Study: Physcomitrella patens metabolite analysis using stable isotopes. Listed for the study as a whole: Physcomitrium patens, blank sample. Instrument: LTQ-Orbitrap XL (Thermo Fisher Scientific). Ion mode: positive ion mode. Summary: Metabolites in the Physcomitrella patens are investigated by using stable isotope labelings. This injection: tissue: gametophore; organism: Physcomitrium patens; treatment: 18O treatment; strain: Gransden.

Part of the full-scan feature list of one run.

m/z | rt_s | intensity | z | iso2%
1015.297 | 3258 | 3.5e4 | - | -
957.685 | 3258 | 2.9e4 | - | -
987.596 | 3258 | 2.8e4 | 1 | -
591.495 | 3258 | 2.6e4 | - | -
775.529 | 3261 | 4.2e4 | 1 | -
911.635 | 3261 | 2.6e4 | - | -
788.584 | 3261 | 2.2e4 | 1 | -
1072.303 | 3263 | 1.5e5 | - | -
619.419 | 3263 | 1.3e5 | 1 | 78
1075.301 | 3263 | 7.8e4 | - | -
944.626 | 3263 | 7.3e4 | 1 | -
1222.339 | 3263 | 4.0e4 | - | -
782.537 | 3263 | 3.5e4 | 1 | -
912.637 | 3263 | 3.0e4 | 1 | 53
642.490 | 3263 | 2.8e4 | 1 | -
659.478 | 3263 | 2.8e4 | 2 | -
798.605 | 3263 | 2.5e4 | - | -
909.629 | 3263 | 2.4e4 | - | -
910.633 | 3263 | 2.4e4 | - | -
1101.334 | 3265 | 4.8e4 | 1 | -
623.429 | 3265 | 4.4e4 | 1 | -
183.126 | 3265 | 3.4e4 | - | -
866.457 | 3265 | 2.2e4 | - | -
615.401 | 3267 | 1.3e5 | 1 | 107
435.287 | 3267 | 8.6e4 | 1 | 103
587.420 | 3267 | 5.8e4 | 1 | 37
496.418 | 3267 | 5.7e4 | - | -
567.406 | 3267 | 3.7e4 | 1 | -
439.296 | 3267 | 2.1e4 | - | -
643.530 | 3267 | 2.1e4 | - | -
181.121 | 3269 | 4.3e4 | - | -
645.412 | 3269 | 3.8e4 | 1 | 36
1089.316 | 3269 | 3.0e4 | - | -
665.415 | 3269 | 2.8e4 | - | -
661.406 | 3269 | 2.7e4 | 1 | 107
1150.319 | 3269 | 2.6e4 | - | -
627.402 | 3269 | 2.5e4 | 1 | -
603.431 | 3269 | 2.2e4 | - | -
419.293 | 3269 | 2.1e4 | - | -
857.634 | 3273 | 3.1e4 | - | -
920.651 | 3275 | 2.2e4 | 1 | -
429.371 | 3280 | 5.7e4 | - | -
902.634 | 3280 | 3.3e4 | 1 | -
917.640 | 3280 | 3.1e4 | - | -
665.511 | 3283 | 1.3e5 | - | -
760.575 | 3283 | 3.7e4 | 1 | -
919.647 | 3283 | 3.1e4 | - | -
568.546 | 3283 | 2.5e4 | - | -
875.631 | 3285 | 1.6e5 | 1 | 77
874.628 | 3285 | 1.5e5 | - | -
873.625 | 3285 | 1.5e5 | - | -
860.613 | 3285 | 1.3e5 | - | -
666.515 | 3285 | 1.3e5 | - | -
859.609 | 3285 | 1.3e5 | - | -
861.616 | 3285 | 1.2e5 | - | -
862.619 | 3285 | 1.1e5 | - | -
863.622 | 3285 | 1.0e5 | 1 | 69
667.518 | 3285 | 1.0e5 | - | -
872.621 | 3285 | 1.0e5 | - | -
668.522 | 3285 | 9.9e4 | - | -
669.525 | 3285 | 9.9e4 | - | -
858.606 | 3285 | 8.6e4 | - | -
362.276 | 3285 | 6.3e4 | - | -
671.532 | 3285 | 5.6e4 | - | -
829.570 | 3285 | 5.4e4 | 1 | 78
363.279 | 3285 | 4.5e4 | - | -
899.623 | 3285 | 4.3e4 | 1 | 79
832.581 | 3285 | 3.8e4 | - | -
452.393 | 3285 | 3.0e4 | - | -
364.282 | 3285 | 2.9e4 | - | -
897.617 | 3285 | 2.6e4 | - | -
932.661 | 3285 | 2.5e4 | 1 | 58
834.587 | 3285 | 2.1e4 | 1 | -
854.624 | 3288 | 1.2e5 | 1 | -
361.272 | 3288 | 8.0e4 | - | -
670.529 | 3288 | 7.5e4 | - | -
851.552 | 3288 | 6.5e4 | - | -
828.567 | 3288 | 5.5e4 | - | -
853.559 | 3288 | 5.4e4 | - | -
672.536 | 3288 | 4.7e4 | 1 | 41
849.546 | 3288 | 4.5e4 | - | -
898.620 | 3288 | 4.2e4 | - | -
827.564 | 3288 | 3.1e4 | - | -
866.522 | 3288 | 2.9e4 | - | -
865.519 | 3288 | 2.8e4 | - | -
867.526 | 3288 | 2.7e4 | - | -
868.530 | 3288 | 2.7e4 | - | -
869.533 | 3288 | 2.7e4 | 1 | 77
929.651 | 3288 | 2.2e4 | 1 | 84
408.367 | 3288 | 2.0e4 | - | -
616.476 | 3291 | 3.5e4 | 1 | -
918.644 | 3291 | 3.5e4 | - | -
914.629 | 3291 | 2.2e4 | - | -
617.416 | 3293 | 4.2e4 | - | -
716.549 | 3293 | 3.8e4 | 1 | -
915.633 | 3293 | 3.5e4 | - | -
916.637 | 3293 | 3.3e4 | - | -
588.445 | 3293 | 2.9e4 | 1 | -
850.549 | 3296 | 6.1e4 | - | -
854.562 | 3296 | 5.6e4 | 1 | 53
856.630 | 3296 | 4.9e4 | - | -
864.530 | 3296 | 2.2e4 | - | -
852.556 | 3298 | 5.8e4 | - | -
585.450 | 3301 | 3.7e4 | 1 | -
931.538 | 3303 | 3.1e4 | 1 | 45
800.596 | 3303 | 3.1e4 | - | -
801.600 | 3303 | 3.0e4 | - | -
796.595 | 3306 | 7.6e4 | 1 | -
584.420 | 3306 | 6.6e4 | 1 | -
672.526 | 3306 | 5.3e4 | 1 | -
700.569 | 3306 | 3.0e4 | - | -
615.454 | 3306 | 2.3e4 | 2 | -
800.551 | 3306 | 2.1e4 | - | -
1073.303 | 3309 | 1.5e5 | 1 | -
816.562 | 3309 | 1.5e5 | 1 | 12
1146.321 | 3309 | 9.2e4 | 1 | 75
1012.300 | 3309 | 8.7e4 | - | -
1086.318 | 3309 | 6.1e4 | - | -
1014.298 | 3309 | 5.6e4 | - | -
1220.340 | 3309 | 3.4e4 | - | -
1162.339 | 3309 | 3.3e4 | - | -
354.336 | 3309 | 2.9e4 | - | -
787.475 | 3311 | 5.6e4 | 1 | -
617.409 | 3311 | 5.3e4 | - | -
619.413 | 3311 | 4.3e4 | 1 | 48
642.628 | 3311 | 3.0e4 | 1 | -
819.573 | 3316 | 7.6e4 | 1 | 17
1124.681 | 3316 | 4.9e4 | 1 | -
833.588 | 3316 | 3.8e4 | - | -
335.258 | 3316 | 2.4e4 | - | -
836.588 | 3318 | 7.6e4 | 1 | 13
1118.723 | 3318 | 6.8e4 | 1 | 19
749.519 | 3318 | 6.3e4 | - | -
594.564 | 3318 | 6.3e4 | 1 | -
1010.677 | 3318 | 6.2e4 | 1 | 22
628.500 | 3318 | 4.5e4 | 1 | -
850.602 | 3318 | 4.1e4 | 1 | -
282.285 | 3318 | 2.7e4 | - | -
989.608 | 3318 | 2.7e4 | - | -
282.271 | 3318 | 2.1e4 | - | -
1030.792 | 3321 | 1.2e5 | 1 | 22
1246.892 | 3321 | 6.9e4 | 1 | 41
563.551 | 3321 | 3.7e4 | 1 | -
265.252 | 3321 | 2.8e4 | - | -
785.556 | 3323 | 2.7e4 | 1 | -
944.725 | 3323 | 2.3e4 | 1 | -
282.287 | 3323 | 2.1e4 | - | -
997.665 | 3326 | 4.1e4 | - | -
803.566 | 3328 | 1.1e5 | 1 | 14
337.273 | 3328 | 1.0e5 | 1 | -
1052.688 | 3331 | 1.2e5 | 1 | 21
1035.673 | 3331 | 7.2e4 | 1 | 18
1003.575 | 3331 | 5.0e4 | 1 | -
584.473 | 3331 | 4.9e4 | 1 | -
965.619 | 3331 | 4.4e4 | 1 | 24
1049.688 | 3333 | 3.4e4 | 1 | 30
1066.704 | 3336 | 7.2e4 | 1 | 23
987.601 | 3338 | 1.3e5 | 1 | -
996.662 | 3338 | 7.5e4 | - | -
540.447 | 3341 | 4.7e4 | 1 | -
770.578 | 3346 | 3.5e4 | 1 | -
1008.700 | 3351 | 3.4e4 | 1 | 72
1007.696 | 3351 | 3.3e4 | - | -
1021.714 | 3351 | 2.1e4 | 1 | 91
760.584 | 3351 | 2.1e4 | - | -
736.543 | 3354 | 9.6e4 | 1 | -
788.609 | 3354 | 5.7e4 | 1 | -
496.421 | 3354 | 4.3e4 | 1 | -
594.517 | 3354 | 4.3e4 | - | -
597.527 | 3354 | 4.1e4 | - | -
598.531 | 3354 | 2.9e4 | - | -
315.280 | 3354 | 2.4e4 | - | -
710.518 | 3356 | 1.4e5 | - | -
721.507 | 3356 | 1.0e5 | 1 | -
314.277 | 3356 | 3.1e4 | - | -
1006.692 | 3356 | 2.6e4 | - | -
756.571 | 3356 | 2.6e4 | - | -
965.688 | 3356 | 2.6e4 | - | -
990.683 | 3356 | 2.5e4 | 1 | 87
989.679 | 3356 | 2.0e4 | - | -
747.522 | 3359 | 5.7e4 | 1 | -
596.524 | 3359 | 5.1e4 | - | -
758.577 | 3359 | 3.8e4 | - | -
313.274 | 3359 | 3.1e4 | - | -
757.574 | 3359 | 2.5e4 | - | -
599.534 | 3359 | 2.2e4 | 1 | -
595.521 | 3361 | 4.7e4 | - | -
733.507 | 3361 | 3.3e4 | 1 | -
964.684 | 3361 | 2.2e4 | - | -
963.681 | 3361 | 2.0e4 | - | -
945.683 | 3364 | 6.4e4 | - | -
282.279 | 3364 | 4.5e4 | 1 | -
1342.927 | 3364 | 4.3e4 | 1 | 40
593.514 | 3364 | 4.1e4 | - | -
759.581 | 3364 | 3.0e4 | - | -
711.521 | 3364 | 2.6e4 | - | -
966.691 | 3364 | 2.6e4 | 1 | -
1370.958 | 3366 | 9.0e4 | 1 | 48
452.395 | 3366 | 3.3e4 | 1 | -
650.593 | 3369 | 4.3e4 | - | -
948.662 | 3369 | 2.2e4 | - | -
946.686 | 3371 | 4.4e4 | 1 | 56
943.676 | 3373 | 1.6e5 | 1 | -
822.609 | 3373 | 8.5e4 | 1 | 16
763.517 | 3373 | 7.7e4 | - | -
951.672 | 3373 | 5.6e4 | 1 | 88
950.668 | 3373 | 4.0e4 | - | -
592.551 | 3373 | 3.4e4 | - | -
584.424 | 3376 | 2.7e4 | 1 | -
408.368 | 3376 | 2.2e4 | - | -
1356.942 | 3378 | 1.0e5 | 1 | 50
939.602 | 3378 | 5.0e4 | - | -
796.598 | 3378 | 2.7e4 | - | -
943.615 | 3381 | 1.0e5 | - | -
942.612 | 3381 | 1.0e5 | - | -
944.618 | 3381 | 9.8e4 | 1 | 64
941.608 | 3381 | 8.9e4 | - | -
940.605 | 3381 | 7.2e4 | - | -
949.665 | 3381 | 3.1e4 | - | -
958.586 | 3381 | 2.1e4 | - | -
954.682 | 3383 | 3.2e4 | 1 | 109
797.517 | 3383 | 2.6e4 | 1 | -
960.592 | 3383 | 2.4e4 | - | -
956.630 | 3383 | 2.4e4 | 1 | -
792.562 | 3386 | 1.6e5 | 1 | 7
806.577 | 3386 | 2.9e4 | 1 | -
959.589 | 3386 | 2.4e4 | - | -
795.581 | 3388 | 7.3e4 | 1 | 86
716.229 | 3388 | 6.3e4 | - | -
685.435 | 3388 | 5.7e4 | 1 | -
802.604 | 3388 | 2.7e4 | 1 | -
806.457 | 3388 | 2.7e4 | - | -
610.184 | 3388 | 2.3e4 | - | -
957.582 | 3388 | 2.1e4 | - | -
798.591 | 3393 | 5.8e4 | - | -
799.594 | 3393 | 5.1e4 | 1 | 51
952.599 | 3393 | 2.1e4 | - | -
1160.342 | 3398 | 7.2e4 | 1 | 79
966.621 | 3398 | 4.4e4 | - | -
1076.305 | 3398 | 3.1e4 | 1 | -
249.206 | 3398 | 2.4e4 | - | -
963.672 | 3400 | 1.6e5 | - | -
1012.304 | 3400 | 1.6e5 | 1 | 71
964.675 | 3400 | 1.6e5 | 1 | 70
790.248 | 3400 | 1.6e5 | 1 | 38
962.668 | 3400 | 1.5e5 | - | -
961.665 | 3400 | 1.4e5 | - | -
778.229 | 3400 | 1.3e5 | - | -
960.662 | 3400 | 1.2e5 | - | -
1086.323 | 3400 | 1.2e5 | 1 | 83
937.586 | 3400 | 8.7e4 | 1 | -
968.628 | 3400 | 5.1e4 | 1 | 89
967.624 | 3400 | 4.6e4 | - | -
642.210 | 3400 | 4.6e4 | 1 | 29
601.414 | 3400 | 4.2e4 | - | -
965.618 | 3400 | 3.4e4 | - | -
603.418 | 3400 | 3.4e4 | - | -
717.229 | 3400 | 2.9e4 | 1 | 28
1150.324 | 3400 | 2.1e4 | - | -
780.226 | 3400 | 2.0e4 | 1 | -
628.195 | 3403 | 1.6e5 | 1 | 26
354.337 | 3403 | 8.5e4 | 1 | -
906.615 | 3403 | 5.8e4 | - | -
431.384 | 3403 | 5.6e4 | - | -
1048.773 | 3403 | 4.4e4 | - | -
385.379 | 3403 | 3.9e4 | - | -
793.507 | 3403 | 3.9e4 | 1 | -
788.552 | 3403 | 3.7e4 | 1 | -
1234.361 | 3403 | 3.3e4 | 1 | 99
585.418 | 3403 | 3.1e4 | 1 | 66
802.567 | 3403 | 2.6e4 | - | -
336.326 | 3403 | 2.1e4 | - | -
694.619 | 3403 | 2.1e4 | 1 | -
911.570 | 3403 | 2.1e4 | 1 | -
1008.662 | 3405 | 9.7e4 | 1 | -
386.326 | 3405 | 3.9e4 | - | -
481.817 | 3408 | 1.4e5 | - | -
531.844 | 3408 | 1.3e5 | - | -
764.537 | 3408 | 1.3e5 | - | -
173.132 | 3408 | 8.9e4 | - | -
226.180 | 3408 | 7.5e4 | - | -
504.833 | 3408 | 6.0e4 | - | -
209.153 | 3408 | 5.8e4 | - | -
486.823 | 3408 | 5.3e4 | - | -
163.148 | 3408 | 3.6e4 | - | -
191.143 | 3408 | 3.0e4 | - | -
748.476 | 3410 | 1.4e5 | 1 | 38
102.034 | 3410 | 1.2e5 | - | -
173.956 | 3410 | 9.2e4 | - | -
181.988 | 3410 | 9.0e4 | - | -
638.439 | 3410 | 8.6e4 | - | -
511.273 | 3410 | 7.2e4 | 2 | -
178.991 | 3410 | 6.8e4 | - | -
489.281 | 3410 | 6.4e4 | - | -
591.498 | 3410 | 5.8e4 | - | -
810.491 | 3410 | 5.7e4 | 1 | 84
490.284 | 3410 | 5.6e4 | - | -
470.287 | 3410 | 5.4e4 | - | -
708.481 | 3410 | 5.2e4 | - | -
156.990 | 3410 | 4.8e4 | - | -
185.989 | 3410 | 4.6e4 | - | -
288.946 | 3410 | 4.3e4 | - | -
140.962 | 3410 | 4.3e4 | - | -
313.905 | 3410 | 4.2e4 | - | -
331.916 | 3410 | 4.2e4 | - | -
316.941 | 3410 | 3.6e4 | - | -
636.423 | 3410 | 3.5e4 | - | -
778.538 | 3410 | 3.5e4 | - | -
501.286 | 3410 | 3.3e4 | - | -
293.925 | 3410 | 3.0e4 | - | -
738.507 | 3410 | 2.9e4 | - | -
784.548 | 3410 | 2.7e4 | - | -
667.529 | 3410 | 2.7e4 | - | -
517.392 | 3410 | 2.7e4 | - | -
523.281 | 3412 | 4.6e4 | - | -
